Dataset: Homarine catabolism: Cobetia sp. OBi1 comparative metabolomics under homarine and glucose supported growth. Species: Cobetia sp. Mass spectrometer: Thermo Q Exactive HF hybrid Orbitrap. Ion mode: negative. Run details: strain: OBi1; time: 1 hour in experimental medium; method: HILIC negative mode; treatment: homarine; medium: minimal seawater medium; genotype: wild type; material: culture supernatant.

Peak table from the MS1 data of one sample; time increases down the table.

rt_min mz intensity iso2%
15.72 150.030 6.1e4 -
15.72 165.078 5.2e4 -
15.72 164.083 5.1e4 -
15.73 96.969 1.8e5 -
15.73 61.017 1.8e5 -
15.73 108.039 5.1e4 -
15.73 156.056 4.9e4 -
15.73 293.177 4.8e4 -
15.76 130.040 2.7e5 -
15.76 210.060 2.3e5 -
15.76 157.011 1.3e5 -
15.76 89.013 7.4e4 -
15.76 188.057 6.4e4 -
15.78 61.998 2.0e5 -
15.78 215.999 1.4e5 -
15.78 235.122 6.6e4 -
15.78 212.132 6.2e4 -
15.78 99.925 5.1e4 -
15.81 219.005 1.3e5 -
15.81 227.614 7.8e4 -
15.81 148.113 7.3e4 -
15.82 173.083 1.0e5 -
15.82 108.056 7.0e4 -
15.82 110.043 4.7e4 -
15.84 97.040 1.8e5 -
15.84 69.008 1.1e5 -
15.84 140.046 8.1e4 -
15.84 172.062 6.9e4 -
15.84 76.987 6.6e4 -
15.84 123.019 6.2e4 -
15.85 184.063 6.9e4 -
15.85 99.008 4.9e4 -
15.87 84.008 2.4e5 -
15.87 170.028 6.8e4 -
15.87 192.964 6.0e4 -
15.87 283.630 5.7e4 -
15.87 120.019 4.9e4 -
15.90 84.019 7.5e4 -
15.93 82.029 3.6e5 -
15.93 131.036 3.3e5 -
15.93 189.078 1.7e5 -
15.93 93.008 1.7e5 -
15.93 116.025 1.0e5 -
15.93 293.177 6.3e4 -
15.93 71.013 6.3e4 -
15.93 112.040 6.1e4 -
15.93 112.985 5.9e4 -
15.93 210.974 4.8e4 -
15.93 100.003 4.7e4 -
15.95 128.035 7.4e4 -
15.95 183.067 5.7e4 -
15.98 158.016 6.4e4 -
15.99 61.017 2.6e5 -
16.01 140.965 1.9e5 -
16.01 154.972 6.7e4 -
16.01 235.122 5.0e4 -
16.02 115.076 2.4e5 -
16.02 174.974 5.8e4 -
16.02 94.963 5.1e4 -
16.04 61.027 7.2e4 -
16.10 66.009 2.7e5 -
16.10 150.030 7.3e4 -
16.10 138.030 5.2e4 -
16.10 212.238 5.1e4 -
16.10 239.088 5.0e4 -
16.12 227.616 5.8e4 -
16.13 120.056 4.0e5 -
16.13 61.998 2.5e5 -
16.13 80.011 1.2e5 -
16.13 152.046 1.1e5 -
16.13 119.024 1.0e5 -
16.13 140.046 8.8e4 -
16.13 135.056 8.3e4 -
16.15 61.003 8.5e4 -
16.15 212.132 6.6e4 -
16.15 113.023 6.2e4 -
16.15 214.934 4.8e4 -
16.20 108.019 1.6e5 -
16.20 183.067 6.6e4 -
16.20 119.061 5.1e4 -
16.21 122.035 3.5e5 -
16.21 107.024 2.5e5 -
16.21 111.055 2.1e5 -
16.21 111.019 1.3e5 -
16.21 187.062 1.3e5 -
16.21 146.035 1.0e5 -
16.21 84.019 6.2e4 -
16.21 100.003 6.2e4 -
16.21 103.039 4.9e4 -
16.23 165.019 2.3e5 -
16.23 149.962 4.9e4 -
16.24 117.928 9.2e4 -
16.24 283.630 6.1e4 -
16.24 154.972 4.7e4 -
16.26 210.012 4.9e4 -
16.27 159.011 6.6e4 -
16.27 144.975 5.8e4 -
16.30 217.977 1.2e5 -
16.30 143.071 6.3e4 -
16.32 213.005 7.2e4 -
16.34 250.146 5.1e4 -
16.35 134.972 7.3e4 -
16.37 166.062 7.6e4 -
16.37 174.974 6.3e4 -
16.37 293.177 4.8e4 -
16.38 66.009 3.9e5 -
16.38 65.997 2.3e5 -
16.38 152.046 1.1e5 -
16.38 119.024 1.1e5 -
16.38 94.004 1.1e5 -
16.38 164.046 9.1e4 -
16.38 135.031 8.2e4 -
16.38 188.058 6.7e4 -
16.38 183.067 6.5e4 -
16.38 191.057 6.4e4 -
16.38 228.089 5.8e4 -
16.38 208.950 5.5e4 -
16.38 159.030 5.1e4 -
16.38 165.041 4.7e4 -
16.40 61.998 1.9e5 -
16.40 114.934 4.7e4 -
16.41 76.003 1.2e5 -
16.41 192.963 6.5e4 -
16.41 191.094 6.5e4 -
16.41 160.062 6.2e4 -
16.41 272.925 5.6e4 -
16.41 225.089 5.3e4 -
16.41 178.062 4.7e4 -
16.44 61.009 1.1e5 -
16.46 157.086 5.1e4 -
16.46 135.035 4.9e4 -
16.48 122.035 1.9e5 -
16.48 61.003 8.6e4 -
16.48 172.007 7.8e4 -
16.48 154.981 6.6e4 -
16.49 157.011 9.8e4 -
16.49 82.960 8.9e4 -
16.51 141.001 2.0e5 -
16.51 100.985 1.9e5 -
16.51 61.004 6.0e4 -
16.51 144.975 5.9e4 -
16.51 188.954 5.4e4 -
16.52 61.036 8.5e4 -
16.52 93.019 7.9e4 -
16.52 68.024 7.5e4 -
16.54 61.017 2.3e5 -
16.54 99.008 7.5e4 -
16.54 115.003 4.9e4 -
16.54 170.028 4.7e4 -
16.55 78.958 5.2e4 -
16.57 61.998 2.0e5 -
16.58 118.040 3.3e5 -
16.58 134.072 1.2e5 -
16.58 176.083 5.4e4 -
16.58 71.013 5.2e4 -
16.60 159.067 3.4e5 -
16.60 162.067 2.9e5 -
16.60 146.072 1.8e5 -
16.60 172.062 1.8e5 -
16.60 100.039 1.1e5 -
16.60 183.067 9.1e4 -
16.60 196.063 7.5e4 -
16.60 102.055 7.4e4 -
16.60 154.972 6.8e4 -
16.60 142.040 5.7e4 -
16.61 109.941 2.1e5 -
16.63 135.035 5.9e4 -
16.65 227.613 8.2e4 -
16.65 164.082 7.1e4 -
16.65 123.461 5.2e4 -
16.66 65.997 3.7e5 -
16.66 124.051 3.7e5 -
16.66 175.062 3.5e5 -
16.66 111.055 3.5e5 -
16.66 93.008 3.4e5 -
16.66 125.035 3.2e5 -
16.66 189.078 3.0e5 -
16.66 121.040 2.9e5 -
16.66 99.019 2.8e5 -
16.66 149.046 2.7e5 -
16.66 138.067 2.5e5 -
16.66 202.073 2.4e5 -
16.66 67.029 2.4e5 -
16.66 311.170 2.4e5 -
16.66 161.046 2.3e5 -
16.66 111.019 2.3e5 -
16.66 177.078 2.2e5 -
16.66 69.008 2.1e5 -
16.66 173.083 2.0e5 -
16.66 137.035 1.9e5 -
16.66 146.035 1.8e5 -
16.66 152.046 1.8e5 -
16.66 325.185 1.7e5 -
16.66 198.079 1.7e5 -
16.66 94.004 1.7e5 -
16.66 173.046 1.7e5 -
16.66 184.063 1.7e5 -
16.66 96.056 1.6e5 -
16.66 216.089 1.6e5 -
16.66 76.987 1.5e5 -
16.66 108.056 1.5e5 -
16.66 94.029 1.4e5 -
16.66 139.051 1.4e5 -
16.66 84.019 1.4e5 -
16.66 164.046 1.4e5 -
16.66 127.050 1.3e5 -
16.66 120.019 1.3e5 -
16.66 135.030 1.1e5 -
16.66 297.154 1.1e5 -
16.66 112.039 1.0e5 -
16.66 210.079 1.0e5 -
16.66 178.062 1.0e5 -
16.66 339.201 1.0e5 -
16.66 151.051 9.7e4 -
16.66 135.067 9.6e4 -
16.66 243.100 9.4e4 -
16.66 225.089 9.1e4 -
16.66 161.083 9.1e4 -
16.66 165.078 9.1e4 -
16.66 227.202 8.9e4 -
16.66 110.024 8.8e4 -
16.66 107.037 8.4e4 -
16.66 200.094 8.3e4 -
16.66 193.073 7.9e4 -
16.66 191.057 7.7e4 -
16.66 85.040 7.5e4 -
16.66 115.050 6.4e4 -
16.66 199.074 6.1e4 -
16.66 93.019 5.9e4 -
16.66 117.045 5.6e4 -
16.68 93.018 6.2e4 -
16.69 61.009 9.7e4 -
16.69 144.975 6.1e4 -
16.69 103.039 5.9e4 -
16.71 135.056 1.2e5 -
16.72 76.003 1.1e5 -
16.72 72.992 8.0e4 -
16.74 212.018 6.4e4 -
16.75 248.080 5.6e4 -
16.75 257.948 5.5e4 -
16.77 157.011 8.1e4 -
16.77 250.145 4.7e4 -
16.78 109.941 2.4e5 -
16.78 61.998 2.0e5 -
16.78 237.125 5.7e4 -
16.80 150.030 7.7e4 -
16.80 188.058 5.9e4 -
16.82 140.965 2.2e5 -
16.82 146.024 8.4e4 -
16.82 107.037 6.7e4 -
16.83 158.016 6.2e4 -
16.83 171.102 5.1e4 -
16.85 211.282 8.5e4 -
16.85 212.873 8.0e4 -
16.89 176.083 5.2e4 -
16.91 157.011 1.0e5 -
16.92 61.010 6.1e4 -
16.92 227.610 5.6e4 -
16.92 149.962 4.8e4 -
16.96 406.904 6.4e4 -
16.97 196.976 2.6e5 -
16.97 172.062 1.7e5 -
16.97 191.094 6.6e4 -
16.97 159.011 5.9e4 -
16.97 159.030 5.9e4 -
16.97 176.046 5.6e4 -
16.97 135.035 5.5e4 -
16.97 158.035 4.9e4 -
16.97 117.928 4.9e4 -
16.97 255.100 4.8e4 -
16.97 151.062 4.7e4 -
16.97 179.057 4.7e4 -
16.99 168.961 1.1e5 -
16.99 71.013 7.7e4 -
16.99 235.122 5.8e4 -
16.99 157.087 5.7e4 -
16.99 147.031 5.0e4 -
16.99 138.940 4.8e4 -
17.00 193.073 6.2e4 -
17.00 191.057 5.2e4 -
17.02 89.013 1.1e5 -
17.02 196.063 7.4e4 -
17.02 154.062 5.5e4 -
17.06 188.058 6.2e4 -
17.06 272.918 5.6e4 -
17.06 114.935 5.1e4 -
17.06 154.947 4.9e4 -
17.09 116.025 1.3e5 -
17.09 138.030 8.9e4 -
17.09 115.014 5.7e4 -
17.11 112.985 1.3e5 -
17.13 203.094 5.8e4 -
17.14 170.028 4.7e4 -
17.16 198.956 9.3e4 -
17.17 186.933 5.3e4 -
17.17 176.046 4.9e4 -
17.22 100.985 2.2e5 -
17.22 89.013 6.6e4 -
17.22 93.018 5.0e4 -
17.23 214.934 5.4e4 -
17.23 174.965 5.3e4 -
17.25 134.972 5.8e4 -
17.25 272.925 5.7e4 -
17.27 237.125 5.1e4 -
17.28 173.977 6.2e4 -
17.30 152.983 2.3e5 -
17.30 311.170 2.0e5 -
17.30 339.201 7.9e4 -
17.31 325.185 1.9e5 -
17.31 76.003 1.2e5 -
17.31 115.003 5.8e4 -
17.31 257.948 5.1e4 -
17.31 406.903 4.7e4 -
17.33 111.055 2.7e5 -
17.33 108.019 2.2e5 -
17.33 65.997 2.2e5 -
17.33 104.024 9.5e4 -
17.33 146.055 7.7e4 -
17.33 176.083 5.6e4 -
17.34 120.971 3.8e5 -
17.34 270.993 3.4e5 -
17.34 112.996 1.7e5 -
17.34 135.056 9.0e4 -
17.34 93.019 7.0e4 -
17.34 212.018 6.3e4 -
17.34 112.014 5.2e4 -
17.36 150.067 3.8e5 -
17.36 210.060 2.0e5 -
17.36 119.061 9.8e4 -
17.36 159.030 9.2e4 -
17.36 193.073 8.5e4 -
17.36 200.094 7.4e4 -
17.36 107.037 6.7e4 -
17.36 61.004 6.3e4 -
17.36 154.062 4.8e4 -
17.37 161.046 1.7e5 -
17.37 146.035 1.3e5 -
17.37 191.057 9.6e4 -
17.37 138.030 8.5e4 -
17.37 227.002 8.0e4 -
17.37 76.987 7.6e4 -
17.37 98.035 5.9e4 -
17.37 151.051 5.9e4 -
17.37 135.067 5.6e4 -
17.37 116.034 4.9e4 -
17.39 205.997 2.1e5 -
17.39 225.004 1.4e5 -
17.39 272.925 8.4e4 -
17.42 171.067 3.9e5 -
17.42 147.067 3.9e5 -
17.42 90.009 3.8e5 -
17.42 107.043 3.6e5 -
17.42 133.051 3.5e5 -
17.42 93.008 2.9e5 -
17.42 121.040 2.6e5 -
17.42 149.046 2.4e5 -
17.42 202.073 2.3e5 -
17.42 172.062 2.2e5 -
17.42 160.051 2.0e5 -
17.42 144.056 2.0e5 -
17.42 216.089 1.9e5 -
17.42 119.024 1.9e5 -
17.42 187.062 1.8e5 -
17.42 133.040 1.8e5 -
17.42 89.013 1.8e5 -
17.42 120.019 1.5e5 -
17.42 152.046 1.4e5 -
17.42 201.078 1.4e5 -
17.42 150.030 1.3e5 -
17.42 164.046 1.3e5 -
17.42 228.089 1.2e5 -
17.42 178.062 1.2e5 -
17.42 196.063 1.1e5 -
17.42 158.047 1.0e5 -
17.42 205.073 1.0e5 -
17.42 191.094 1.0e5 -
17.42 210.079 1.0e5 -
17.42 183.067 1.0e5 -
17.42 200.058 8.3e4 -
17.42 179.057 8.2e4 -
17.42 164.082 8.0e4 -
17.42 151.062 7.7e4 -
17.42 188.058 7.3e4 -
17.42 142.040 6.7e4 -
17.42 255.101 6.3e4 -
17.42 147.030 5.7e4 -
17.42 211.074 4.8e4 -
17.44 61.009 7.5e4 -
17.45 143.071 6.5e4 -
17.45 115.003 4.7e4 -
17.47 61.027 8.7e4 -
17.48 109.941 2.6e5 -
17.48 238.095 7.4e4 -
17.51 91.021 1.8e5 -
17.53 78.958 5.3e4 -
17.54 115.039 1.6e5 -
17.54 103.039 7.2e4 -
17.54 170.028 6.5e4 -
17.54 208.950 4.9e4 -
17.56 93.020 7.0e4 -
